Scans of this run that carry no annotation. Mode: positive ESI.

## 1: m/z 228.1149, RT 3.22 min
{109.0999, 80}; {113.0576, 100}; {145.9332, 96}; {148.1355, 31}; {154.1191, 93}; {197.8393, 36}

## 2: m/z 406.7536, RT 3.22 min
{89.0606, 46}; {133.0887, 59}; {134.0886, 16}; {140.0690, 14}; {177.1111, 23}; {178.1201, 20};
{185.1155, 13}; {197.0839, 13}; {221.1341, 19}; {233.1116, 14}; {259.0785, 30}; {265.1604, 24};
{289.0128, 14}; {290.1410, 15}; {309.1860, 12}; {380.2379, 12}; {405.1917, 30}; {405.2441, 100}

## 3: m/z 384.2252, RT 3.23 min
{89.0577, 70}; {133.0181, 22}; {133.0618, 14}; {133.0846, 100}; {133.1226, 21}; {146.0971, 26};
{148.1087, 22}; {155.0966, 24}; {177.1092, 38}; {205.1433, 20}; {287.1227, 19}; {296.6794, 19};
{325.2249, 28}; {330.2475, 15}; {337.8604, 19}; {338.1388, 22}; {349.2063, 19}; {382.2201, 25}

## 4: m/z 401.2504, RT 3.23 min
{87.0418, 14}; {89.0564, 12}; {102.0666, 17}; {103.0374, 33}; {103.0736, 21}; {117.0892, 12};
{133.0872, 19}; {155.1010, 15}; {166.0845, 19}; {168.1071, 17}; {177.1159, 40}; {221.1481, 15};
{254.1384, 17}; {325.2352, 15}; {367.1211, 13}; {383.2663, 100}; {384.2471, 21}; {395.2370, 12}

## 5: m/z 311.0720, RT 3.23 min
{93.0586, 25}; {123.1198, 29}; {154.0628, 24}; {170.0573, 95}; {214.0551, 20}; {218.0198, 100};
{218.1325, 6}; {219.0238, 37}; {247.1832, 22}; {252.9134, 17}; {273.1358, 23}; {274.1253, 24};
{277.0255, 11}; {286.8539, 25}; {291.1257, 17}; {309.1414, 34}; {309.1765, 16}

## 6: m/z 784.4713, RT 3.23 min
{133.0834, 70}; {139.0475, 67}; {177.1116, 60}; {228.1175, 86}; {275.1627, 53}; {348.1047, 60};
{382.8705, 40}; {405.2289, 49}; {503.3099, 54}; {679.4000, 41}; {720.9445, 40}; {722.9108, 46};
{723.7370, 50}; {768.4568, 42}; {769.4486, 50}; {780.1989, 100}; {781.4332, 60}; {782.0545, 48}

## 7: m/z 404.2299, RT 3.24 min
{133.0830, 34}; {151.0921, 10}; {193.0495, 100}; {196.0870, 16}; {207.0542, 10}; {222.1420, 17};
{237.0726, 54}; {281.1037, 16}; {309.1867, 10}; {334.0711, 16}; {344.3006, 13}; {361.1460, 11};
{381.1324, 13}; {387.1656, 29}; {387.1984, 23}; {388.1726, 15}; {395.7233, 34}; {402.1762, 14}

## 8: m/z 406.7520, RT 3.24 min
{89.0602, 14}; {102.0656, 12}; {133.0846, 11}; {157.0606, 10}; {165.1141, 10}; {175.0972, 10};
{177.1123, 15}; {193.0517, 35}; {193.1237, 11}; {194.1406, 11}; {221.1374, 13}; {239.1495, 10};
{244.1568, 15}; {259.1546, 10}; {325.1896, 10}; {355.0718, 12}; {388.1771, 14}; {405.2462, 100}

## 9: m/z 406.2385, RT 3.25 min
{89.0586, 64}; {133.0857, 100}; {133.1116, 8}; {134.0911, 15}; {135.0953, 8}; {176.0941, 7};
{177.1121, 75}; {193.0499, 82}; {194.0520, 13}; {221.1392, 23}; {228.1184, 9}; {237.0742, 23};
{265.1656, 10}; {309.1916, 13}; {369.1540, 9}; {387.1050, 8}; {387.1781, 13}; {399.7602, 8}

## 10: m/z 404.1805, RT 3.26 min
{80.0551, 6}; {89.0593, 70}; {133.0852, 65}; {138.9052, 6}; {149.0255, 5}; {155.0992, 16};
{159.0986, 6}; {163.0334, 5}; {177.1126, 29}; {178.1234, 6}; {193.0486, 100}; {199.1236, 9};
{221.1998, 8}; {237.0697, 17}; {243.1534, 12}; {281.1008, 7}; {387.1647, 15}; {388.1780, 9}

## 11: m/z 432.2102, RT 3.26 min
{139.0327, 22}; {177.1132, 32}; {215.0930, 22}; {228.1172, 100}; {229.1263, 37}; {240.1179, 24};
{262.1583, 26}; {318.1687, 18}; {325.1942, 20}; {336.1077, 17}; {349.0387, 21}; {353.9384, 19};
{369.1439, 18}; {413.2314, 26}; {421.7662, 21}; {425.2250, 24}; {429.7768, 22}; {430.3302, 38}

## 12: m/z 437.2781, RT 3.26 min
{89.0610, 100}; {135.0977, 31}; {177.1150, 45}; {178.1361, 37}; {231.1303, 42}; {234.0254, 53};
{243.1204, 32}; {261.1405, 47}; {271.0427, 31}; {309.1361, 36}; {328.9655, 36}; {362.8694, 38};
{392.1354, 31}; {393.2007, 43}; {416.2119, 50}; {418.9112, 32}; {435.1121, 32}; {435.2190, 48}

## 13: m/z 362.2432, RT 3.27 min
{93.0699, 5}; {95.0863, 5}; {133.1045, 8}; {136.0838, 4}; {161.1446, 5}; {215.1718, 7};
{233.1913, 7}; {234.1914, 6}; {251.2011, 25}; {252.2026, 6}; {281.1753, 4}; {308.2210, 20};
{309.2350, 10}; {326.2363, 100}; {327.2368, 21}; {327.3544, 4}; {328.2399, 5}; {344.2430, 27}

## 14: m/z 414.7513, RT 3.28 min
{87.0483, 28}; {89.0597, 66}; {89.0839, 32}; {124.0790, 31}; {133.0843, 100}; {147.0830, 21};
{161.0962, 25}; {175.0997, 22}; {188.1019, 22}; {189.1089, 22}; {199.1311, 49}; {202.0958, 25};
{278.9065, 23}; {283.1725, 25}; {318.1973, 35}; {354.1745, 25}; {406.2407, 24}; {406.7467, 48}

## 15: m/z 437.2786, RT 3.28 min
{89.0644, 26}; {133.0894, 32}; {177.1161, 29}; {208.0980, 15}; {214.1304, 25}; {236.7561, 25};
{285.2302, 22}; {310.2023, 24}; {345.1461, 25}; {358.1866, 13}; {365.1484, 15}; {371.1420, 13};
{399.0935, 11}; {400.0473, 9}; {423.2791, 16}; {430.2706, 18}; {435.2172, 100}; {435.7179, 35}

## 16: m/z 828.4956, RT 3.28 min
{133.0808, 74}; {140.0689, 71}; {175.0961, 86}; {193.0164, 80}; {199.1227, 74}; {228.1222, 66};
{229.1273, 72}; {311.1328, 70}; {319.1759, 71}; {351.2282, 62}; {427.1179, 80}; {483.7861, 77};
{511.1786, 61}; {531.2220, 66}; {587.0097, 100}; {812.4988, 79}; {826.7775, 63}; {826.8652, 62}

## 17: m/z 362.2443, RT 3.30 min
{76.0441, 4}; {95.0943, 2}; {109.1018, 5}; {217.1045, 3}; {230.1341, 3}; {233.1872, 8};
{240.1599, 2}; {242.1817, 3}; {251.2001, 16}; {268.1888, 3}; {290.1857, 2}; {308.2171, 9};
{309.2273, 7}; {326.2328, 100}; {327.2323, 21}; {328.2412, 4}; {344.2482, 7}; {345.2645, 3}

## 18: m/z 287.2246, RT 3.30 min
{103.0738, 5}; {121.0184, 8}; {125.1301, 7}; {157.0022, 7}; {184.1703, 100}; {185.1729, 23};
{199.1467, 7}; {201.0615, 6}; {215.1272, 6}; {226.1104, 7}; {226.1822, 6}; {228.1301, 4};
{241.1169, 4}; {243.2298, 8}; {253.1143, 2}; {269.2377, 5}; {281.0419, 5}; {287.2289, 18}

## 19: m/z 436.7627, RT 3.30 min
{89.0595, 58}; {91.0719, 9}; {133.0857, 100}; {155.1042, 7}; {159.0966, 7}; {177.1087, 62};
{199.1270, 8}; {208.1339, 8}; {219.1198, 12}; {221.1372, 20}; {223.1560, 8}; {228.1192, 8};
{233.0815, 7}; {243.1548, 7}; {353.2229, 8}; {395.2200, 9}; {428.2667, 8}; {435.2148, 20}

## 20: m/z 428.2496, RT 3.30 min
{80.0546, 10}; {89.0601, 52}; {102.0694, 18}; {124.0827, 15}; {133.0867, 100}; {135.1023, 11};
{155.0963, 23}; {175.0991, 10}; {177.1119, 59}; {199.1247, 18}; {219.1264, 17}; {221.1353, 31};
{229.0800, 8}; {241.1396, 8}; {243.1525, 14}; {265.1566, 19}; {309.1988, 10}; {422.7357, 13}

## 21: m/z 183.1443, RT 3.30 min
{97.9715, 11}; {103.0415, 5}; {113.9619, 4}; {141.9569, 14}; {143.9604, 4}; {155.9776, 7};
{156.1371, 100}; {157.1462, 5}; {159.9662, 12}

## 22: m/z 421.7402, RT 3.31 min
{89.0607, 100}; {102.0715, 59}; {133.0857, 92}; {155.1034, 61}; {166.0928, 45}; {171.1342, 37};
{177.1171, 37}; {209.9125, 63}; {219.1897, 63}; {221.1414, 32}; {297.1520, 55}; {367.1111, 35};
{375.1890, 32}; {382.2357, 37}; {404.2298, 56}; {414.7433, 57}; {419.2354, 39}; {420.1605, 43}

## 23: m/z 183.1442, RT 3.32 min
{77.0089, 2}; {85.0756, 1}; {95.0156, 1}; {97.9747, 1}; {111.9668, 2}; {117.9802, 1};
{125.0825, 1}; {140.0522, 1}; {140.9975, 2}; {141.9617, 3}; {156.1385, 100}; {157.1431, 9};
{159.9729, 2}; {161.0991, 5}; {163.1222, 1}

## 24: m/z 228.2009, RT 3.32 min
{149.0586, 30}; {156.1344, 8}; {156.1606, 18}; {183.1500, 100}; {184.1520, 24}; {186.9557, 20}

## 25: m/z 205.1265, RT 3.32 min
{102.0586, 22}; {111.0461, 22}; {142.0835, 16}; {152.1066, 15}; {174.1226, 26}; {178.1200, 100};
{179.1223, 15}; {188.1355, 20}; {196.1457, 24}

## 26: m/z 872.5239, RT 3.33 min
{89.0672, 38}; {242.0788, 35}; {288.1045, 28}; {306.0047, 26}; {352.0709, 26}; {393.7156, 54};
{403.1724, 36}; {417.2900, 25}; {479.2727, 43}; {492.9810, 22}; {595.3678, 35}; {613.8414, 23};
{829.9639, 28}; {833.0681, 23}; {853.2529, 23}; {857.8486, 32}; {870.1540, 29}; {872.5329, 100}

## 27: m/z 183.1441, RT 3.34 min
{85.0633, 3}; {96.0520, 2}; {131.9720, 3}; {132.9337, 2}; {140.1074, 2}; {141.9574, 9};
{143.1105, 3}; {150.0740, 3}; {156.1376, 100}; {157.1408, 12}; {159.9683, 4}; {161.0999, 3};
{176.9803, 2}

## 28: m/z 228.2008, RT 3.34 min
{114.9207, 11}; {147.0611, 11}; {183.1501, 100}; {184.1509, 24}; {186.9738, 13}; {212.0392, 7}

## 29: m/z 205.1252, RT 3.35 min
{113.0567, 26}; {126.0424, 34}; {170.1147, 100}; {175.1154, 23}; {178.1224, 74}; {186.1101, 21};
{188.1295, 92}; {189.1405, 24}

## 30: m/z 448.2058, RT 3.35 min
{89.0602, 34}; {133.0851, 100}; {177.1118, 76}; {193.0488, 84}; {194.0474, 16}; {199.1239, 9};
{201.1009, 9}; {207.1408, 10}; {221.1389, 12}; {237.0745, 45}; {238.0775, 11}; {243.1580, 13};
{265.1642, 13}; {283.1702, 10}; {327.2143, 16}; {333.2065, 9}; {429.2924, 10}; {431.1916, 50}

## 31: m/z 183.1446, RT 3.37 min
{97.9683, 22}; {105.0226, 11}; {114.0541, 11}; {117.9758, 7}; {132.9716, 8}; {141.9588, 35};
{143.0865, 9}; {143.9548, 9}; {150.0565, 12}; {156.1370, 100}; {156.1691, 11}; {159.0606, 10};
{159.9488, 9}; {159.9684, 16}; {161.0955, 16}; {161.1103, 13}; {179.1080, 8}; {183.1484, 89}

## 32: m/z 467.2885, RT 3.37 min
{89.0568, 39}; {103.0357, 20}; {133.0856, 48}; {155.0957, 24}; {159.0993, 37}; {177.1118, 98};
{199.1323, 26}; {249.0790, 19}; {254.1363, 19}; {265.1631, 26}; {309.1803, 23}; {313.0866, 26};
{406.2510, 36}; {436.7930, 29}; {458.7845, 88}; {459.2817, 34}; {461.2628, 100}; {465.2568, 26}

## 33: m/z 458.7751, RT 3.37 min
{89.0594, 72}; {103.0394, 43}; {131.0686, 30}; {133.0867, 100}; {147.0619, 19}; {177.1090, 90};
{199.1303, 38}; {210.1165, 25}; {238.1640, 19}; {265.1620, 51}; {289.1441, 21}; {307.1938, 22};
{342.1902, 19}; {441.2669, 30}; {441.3015, 24}; {450.2675, 24}; {451.9066, 19}; {453.2408, 22}

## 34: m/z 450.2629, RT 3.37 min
{89.0589, 100}; {102.0650, 22}; {133.0868, 63}; {146.0941, 26}; {155.0939, 31}; {177.1123, 75};
{193.0441, 37}; {199.1217, 63}; {207.1200, 24}; {221.1334, 39}; {227.0124, 21}; {238.0771, 32};
{239.1482, 23}; {263.1500, 28}; {281.1026, 24}; {367.0941, 26}; {424.7155, 31}; {428.2084, 25}

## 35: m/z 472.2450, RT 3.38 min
{89.0609, 30}; {103.0388, 25}; {103.0760, 21}; {124.0827, 17}; {133.0858, 100}; {134.0943, 30};
{177.1068, 37}; {191.0866, 18}; {210.1150, 19}; {221.1382, 30}; {228.1147, 18}; {232.1282, 36};
{295.6983, 17}; {296.1772, 17}; {299.1716, 18}; {375.0388, 16}; {465.7777, 24}; {466.2748, 19}

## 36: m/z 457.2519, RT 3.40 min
{87.0510, 38}; {89.0588, 41}; {101.0627, 51}; {104.0407, 38}; {113.0585, 35}; {133.0859, 45};
{155.0996, 47}; {177.1103, 70}; {207.1256, 40}; {220.8899, 35}; {255.0659, 40}; {279.1499, 42};
{323.2225, 42}; {385.2233, 35}; {399.1039, 35}; {401.7051, 45}; {411.2643, 39}; {441.2697, 100}

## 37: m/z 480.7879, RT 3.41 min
{89.0143, 14}; {89.0591, 100}; {103.0393, 23}; {133.0855, 84}; {155.1057, 18}; {166.0970, 14};
{177.1084, 52}; {178.1170, 12}; {199.1239, 30}; {221.1402, 19}; {228.1285, 11}; {251.1513, 19};
{295.6844, 13}; {296.1772, 18}; {327.2138, 11}; {451.7976, 12}; {479.2284, 17}; {480.7951, 15}

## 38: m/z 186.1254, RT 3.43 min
{77.0040, 19}; {100.0550, 20}; {112.0754, 11}; {118.9389, 9}; {141.1867, 15}; {143.9576, 6};
{145.1069, 32}; {163.1197, 76}; {164.1095, 10}; {168.1036, 8}; {181.1259, 28}; {186.1279, 100}

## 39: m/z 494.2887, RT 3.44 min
{89.0594, 57}; {133.0859, 100}; {134.0865, 10}; {147.0680, 10}; {177.1096, 34}; {190.1192, 15};
{193.0490, 51}; {199.1276, 10}; {221.1421, 28}; {237.0750, 10}; {239.1507, 10}; {243.1427, 11};
{265.1691, 13}; {309.1859, 10}; {441.2650, 12}; {475.2145, 19}; {476.2132, 12}; {487.7791, 13}

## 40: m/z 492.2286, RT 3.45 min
{80.0540, 13}; {89.0582, 39}; {133.0845, 100}; {177.1129, 67}; {193.0476, 39}; {199.1195, 14};
{221.1388, 48}; {237.0761, 29}; {243.1497, 16}; {254.1425, 13}; {265.1630, 18}; {309.1891, 29};
{351.1976, 13}; {371.2234, 17}; {414.1732, 13}; {475.2087, 27}; {476.2198, 30}; {482.6940, 13}

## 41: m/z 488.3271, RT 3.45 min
{103.0422, 23}; {133.0882, 17}; {147.0631, 31}; {163.0683, 13}; {168.9967, 15}; {177.1139, 51};
{191.1292, 15}; {219.0985, 25}; {221.1424, 20}; {337.2253, 21}; {385.0594, 16}; {388.9113, 15};
{406.0518, 16}; {471.3167, 100}; {480.8008, 25}; {484.9221, 20}; {486.3336, 18}; {486.5746, 26}

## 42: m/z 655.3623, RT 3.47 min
{113.0617, 38}; {157.0148, 24}; {259.1660, 25}; {304.1893, 27}; {311.0845, 58}; {331.1919, 54};
{333.0604, 100}; {345.2209, 33}; {360.7049, 35}; {412.0621, 31}; {413.2125, 30}; {417.2553, 36};
{465.0724, 27}; {492.0199, 27}; {592.1319, 24}; {607.8276, 37}; {653.3224, 25}; {653.3810, 25}

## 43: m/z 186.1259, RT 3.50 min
{93.0381, 14}; {99.0653, 13}; {111.1184, 11}; {127.0939, 19}; {144.9918, 6}; {145.1016, 2};
{163.1139, 100}; {169.0881, 9}; {181.1250, 11}

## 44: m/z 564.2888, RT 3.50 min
{89.0672, 48}; {188.1057, 76}; {193.0460, 100}; {237.0902, 57}; {249.9012, 78}; {290.1085, 55};
{325.1850, 48}; {365.1823, 56}; {374.1693, 45}; {423.0210, 46}; {432.2884, 70}; {519.2757, 71};
{520.1963, 52}; {520.2706, 79}; {534.6905, 67}; {561.3129, 59}; {561.3849, 46}; {562.3694, 63}

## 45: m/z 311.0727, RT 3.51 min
{92.0481, 29}; {108.0473, 15}; {154.0602, 14}; {155.0729, 10}; {156.0131, 67}; {156.0746, 100};
{157.0837, 9}; {197.2368, 11}; {218.0236, 68}; {230.0782, 17}; {236.0269, 14}; {242.8407, 14};
{245.1023, 44}; {264.1632, 11}; {266.0687, 11}; {271.1438, 11}; {282.0310, 13}; {293.1346, 11}

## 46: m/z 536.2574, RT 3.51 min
{89.0630, 21}; {113.0634, 16}; {117.0873, 12}; {133.0866, 100}; {155.1003, 13}; {177.1108, 64};
{193.0495, 21}; {194.0534, 10}; {221.1368, 46}; {235.1264, 10}; {237.0776, 31}; {239.1149, 19};
{281.1023, 10}; {309.1878, 10}; {516.2909, 10}; {519.2426, 28}; {520.2478, 12}; {536.2617, 16}

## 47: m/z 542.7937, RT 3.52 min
{89.0616, 31}; {103.0374, 58}; {133.0842, 58}; {144.0702, 16}; {161.1190, 24}; {163.0249, 16};
{207.1209, 25}; {208.1254, 17}; {228.1195, 42}; {233.0682, 16}; {236.1170, 19}; {274.1801, 18};
{309.1281, 18}; {319.0700, 16}; {506.1663, 19}; {516.7760, 17}; {524.3057, 18}; {541.2231, 100}

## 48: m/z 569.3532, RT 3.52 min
{95.0146, 41}; {131.0679, 46}; {133.0848, 100}; {221.1391, 53}; {265.1631, 44}; {346.0303, 41};
{348.1670, 30}; {353.2081, 24}; {383.1330, 38}; {408.0182, 33}; {411.1730, 34}; {415.1663, 25};
{516.1807, 29}; {526.5007, 28}; {548.9868, 35}; {553.3495, 29}; {560.8553, 30}; {561.3568, 47}

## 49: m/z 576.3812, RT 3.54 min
{89.0604, 60}; {111.0720, 20}; {117.0918, 22}; {133.0840, 86}; {177.1145, 93}; {193.0491, 37};
{219.1189, 32}; {221.1377, 33}; {237.0726, 26}; {243.1500, 46}; {265.1647, 31}; {386.2103, 21};
{559.3651, 36}; {560.3451, 25}; {563.2673, 28}; {568.8577, 100}; {569.3567, 51}; {569.8439, 27}

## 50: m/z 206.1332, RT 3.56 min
{124.0717, 44}; {163.0032, 46}; {170.1160, 68}; {188.1278, 100}

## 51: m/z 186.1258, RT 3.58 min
{93.0377, 12}; {95.0194, 21}; {145.1039, 25}; {146.0921, 6}; {163.1152, 100}; {164.1190, 13};
{169.1147, 12}; {182.1272, 17}; {186.1287, 94}

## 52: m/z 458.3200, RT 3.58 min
{103.0362, 19}; {103.0725, 17}; {115.0741, 38}; {133.0862, 48}; {147.0976, 26}; {161.1188, 53};
{191.1290, 18}; {205.1426, 26}; {261.1828, 21}; {276.1929, 27}; {296.0724, 25}; {343.1792, 15};
{365.2528, 19}; {401.3973, 14}; {441.2174, 15}; {441.3053, 100}; {456.2867, 14}; {456.3216, 31}

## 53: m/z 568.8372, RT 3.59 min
{89.0624, 40}; {103.0880, 29}; {118.9688, 31}; {131.0756, 40}; {133.0840, 100}; {171.0841, 39};
{177.1125, 78}; {183.1106, 30}; {221.1437, 28}; {229.1184, 28}; {243.1543, 38}; {266.1614, 39};
{327.1891, 29}; {332.2054, 39}; {426.2431, 32}; {472.1248, 29}; {536.2827, 30}; {567.2980, 38}

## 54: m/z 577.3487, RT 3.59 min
{103.0378, 67}; {103.0543, 37}; {177.1052, 53}; {191.0918, 64}; {193.0477, 100}; {222.1457, 35};
{238.0788, 56}; {245.1401, 34}; {281.1084, 35}; {313.1952, 37}; {315.0205, 58}; {328.1713, 43};
{349.1791, 45}; {369.1508, 36}; {370.1657, 33}; {411.3319, 39}; {563.2568, 53}; {568.8533, 44}

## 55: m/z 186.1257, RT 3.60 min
{85.0269, 15}; {96.9637, 10}; {115.0596, 13}; {127.0921, 17}; {145.1052, 30}; {163.1139, 100};
{164.1155, 12}; {169.1028, 11}; {181.1210, 29}

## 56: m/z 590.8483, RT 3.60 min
{89.0583, 33}; {102.0630, 18}; {124.0799, 17}; {133.0852, 68}; {155.1005, 17}; {177.1120, 100};
{179.1270, 14}; {191.0790, 15}; {193.0533, 23}; {217.1078, 14}; {230.0770, 16}; {243.1513, 15};
{276.1540, 19}; {309.1624, 16}; {318.0939, 15}; {398.2509, 14}; {586.3055, 15}; {589.3049, 19}

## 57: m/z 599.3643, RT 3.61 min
{103.0415, 48}; {133.0875, 100}; {144.0741, 17}; {177.1127, 48}; {178.1232, 16}; {219.1171, 16};
{235.1227, 17}; {282.1000, 17}; {296.6970, 15}; {301.1227, 14}; {317.7005, 22}; {514.0735, 13};
{518.3129, 14}; {590.8450, 14}; {590.8873, 33}; {591.3716, 21}; {597.3145, 15}; {597.8600, 14}

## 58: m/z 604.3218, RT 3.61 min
{89.0598, 100}; {103.0392, 20}; {133.0853, 98}; {177.1108, 100}; {203.1283, 19}; {221.1436, 43};
{238.1586, 21}; {243.1555, 58}; {265.1028, 19}; {265.1740, 36}; {289.1689, 24}; {303.1867, 20};
{327.0759, 20}; {411.2278, 22}; {591.3434, 25}; {593.2802, 21}; {601.8605, 32}; {604.3274, 24}

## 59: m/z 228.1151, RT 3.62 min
{153.1232, 51}; {169.1230, 100}; {181.1221, 45}; {192.1735, 15}; {211.1283, 73}

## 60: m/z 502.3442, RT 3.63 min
{89.0610, 30}; {95.0525, 25}; {103.0741, 17}; {134.0903, 16}; {160.9944, 17}; {161.1121, 23};
{191.1245, 17}; {205.1425, 26}; {249.1740, 23}; {364.6818, 22}; {370.2134, 18}; {386.0955, 18};
{455.2820, 16}; {485.3344, 100}; {486.3280, 17}; {492.6752, 20}; {499.2465, 20}; {500.2508, 18}

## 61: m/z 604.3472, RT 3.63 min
{89.0584, 17}; {99.0453, 19}; {103.0426, 17}; {131.0705, 17}; {133.0863, 100}; {177.1112, 65};
{177.1524, 21}; {178.1145, 21}; {201.1145, 18}; {221.1361, 72}; {239.1630, 18}; {265.1753, 30};
{308.1940, 23}; {327.2061, 19}; {353.2195, 34}; {400.2025, 18}; {556.3625, 27}; {566.1808, 19}

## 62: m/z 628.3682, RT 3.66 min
{89.0606, 68}; {131.0717, 25}; {133.0842, 100}; {134.0890, 47}; {155.1022, 75}; {175.0979, 23};
{177.1121, 70}; {221.1387, 65}; {237.0803, 27}; {283.1455, 18}; {309.1917, 23}; {353.2231, 20};
{484.2878, 19}; {565.3906, 23}; {590.3112, 19}; {606.6555, 21}; {622.9618, 21}; {625.3899, 26}

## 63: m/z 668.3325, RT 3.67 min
{89.0588, 70}; {133.0870, 100}; {177.1127, 92}; {193.0496, 89}; {221.1331, 34}; {237.0755, 20};
{238.0764, 19}; {281.0981, 21}; {325.1298, 22}; {391.7321, 19}; {538.8179, 19}; {622.0339, 90};
{651.3252, 33}; {656.9017, 29}; {657.4055, 20}; {665.4285, 68}; {665.9214, 29}; {666.4310, 27}

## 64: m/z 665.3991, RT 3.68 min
{89.0605, 42}; {113.0604, 36}; {131.0703, 40}; {133.0874, 100}; {149.0232, 40}; {177.1142, 31};
{193.0494, 62}; {233.0710, 24}; {237.0792, 51}; {265.1638, 35}; {325.1309, 33}; {590.8516, 28};
{612.8842, 29}; {622.0362, 63}; {656.9058, 60}; {657.4097, 43}; {657.9214, 37}; {659.3851, 26}

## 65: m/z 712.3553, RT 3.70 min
{133.0868, 18}; {177.1064, 10}; {193.0493, 100}; {194.0531, 16}; {219.1409, 6}; {224.0659, 6};
{237.0762, 83}; {238.0842, 15}; {281.0996, 9}; {294.1552, 6}; {370.1593, 7}; {579.9350, 7};
{676.1347, 6}; {690.4210, 6}; {695.3460, 29}; {696.3412, 11}; {697.3454, 7}; {710.2095, 6}

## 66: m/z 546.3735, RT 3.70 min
{103.0750, 25}; {115.0725, 18}; {133.0893, 23}; {145.0858, 43}; {147.0962, 25}; {249.1673, 18};
{288.0666, 18}; {338.1284, 21}; {361.2005, 24}; {364.2003, 19}; {452.1889, 20}; {510.8329, 21};
{517.9396, 19}; {523.7605, 21}; {524.8253, 18}; {529.3612, 100}; {530.3707, 37}; {544.3767, 22}

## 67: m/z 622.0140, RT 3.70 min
{111.0434, 5}; {196.1518, 5}; {221.1362, 3}; {239.9499, 5}; {254.9306, 5}; {269.9453, 6};
{292.9314, 5}; {309.9583, 5}; {310.0343, 4}; {331.9568, 4}; {338.6694, 6}; {351.9706, 4};
{384.2057, 4}; {413.9708, 4}; {493.0638, 6}; {542.9910, 5}; {606.0070, 4}; {622.0232, 100}

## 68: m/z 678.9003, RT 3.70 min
{89.0606, 62}; {121.0868, 18}; {133.0858, 100}; {134.0890, 22}; {159.0984, 13}; {166.0932, 17};
{177.1124, 44}; {219.1233, 13}; {222.1054, 19}; {237.0795, 14}; {313.1387, 15}; {347.1781, 13};
{371.2197, 26}; {529.3237, 14}; {602.0709, 13}; {662.3375, 14}; {670.4100, 12}; {676.8938, 12}

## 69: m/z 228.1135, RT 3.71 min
{93.0692, 34}; {131.1028, 33}; {181.1283, 93}; {191.1055, 100}; {211.1632, 98}

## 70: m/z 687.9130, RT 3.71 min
{89.0620, 51}; {133.0856, 100}; {155.1013, 29}; {175.0905, 23}; {199.1775, 31}; {265.1395, 29};
{302.1484, 24}; {314.9252, 23}; {339.2017, 25}; {389.2615, 24}; {432.1876, 23}; {558.0883, 28};
{670.9139, 28}; {678.9103, 27}; {679.9301, 46}; {681.8840, 27}; {682.4023, 26}; {685.3531, 37}

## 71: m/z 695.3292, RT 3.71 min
{133.0853, 37}; {177.1117, 64}; {193.0477, 100}; {201.1100, 24}; {237.0751, 48}; {238.1114, 18};
{267.1683, 30}; {282.1057, 18}; {310.1372, 17}; {343.1082, 18}; {369.1447, 35}; {441.2586, 18};
{453.1455, 25}; {489.1312, 20}; {545.2502, 21}; {688.6830, 27}; {692.3937, 75}; {692.8942, 49}

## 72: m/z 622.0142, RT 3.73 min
{147.0823, 6}; {175.1001, 8}; {268.0718, 6}; {274.9406, 6}; {288.0038, 5}; {288.9363, 5};
{353.9612, 7}; {401.1342, 5}; {414.9946, 6}; {418.1457, 7}; {455.9903, 11}; {476.9843, 6};
{494.0132, 5}; {539.8688, 5}; {540.0134, 5}; {552.9916, 5}; {613.3477, 7}; {622.0230, 100}

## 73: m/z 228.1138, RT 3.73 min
{145.9309, 69}; {167.1413, 52}; {174.1360, 65}; {202.0374, 79}; {203.9333, 57}; {204.9656, 49};
{211.1199, 69}; {212.1686, 100}; {212.1932, 76}

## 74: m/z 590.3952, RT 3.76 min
{101.0615, 42}; {129.0957, 43}; {133.0858, 74}; {147.1043, 74}; {194.0905, 39}; {200.9024, 59};
{207.1003, 41}; {226.1053, 37}; {237.1189, 39}; {249.1677, 35}; {272.1225, 41}; {351.2276, 40};
{368.3461, 35}; {408.2487, 49}; {534.8902, 41}; {573.3969, 100}; {574.3705, 59}; {574.3977, 53}

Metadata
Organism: Homo sapiens
MS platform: maXis
Preparation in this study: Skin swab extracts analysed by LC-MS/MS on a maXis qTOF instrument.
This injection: material: skin swab extract
Title: skin swabs
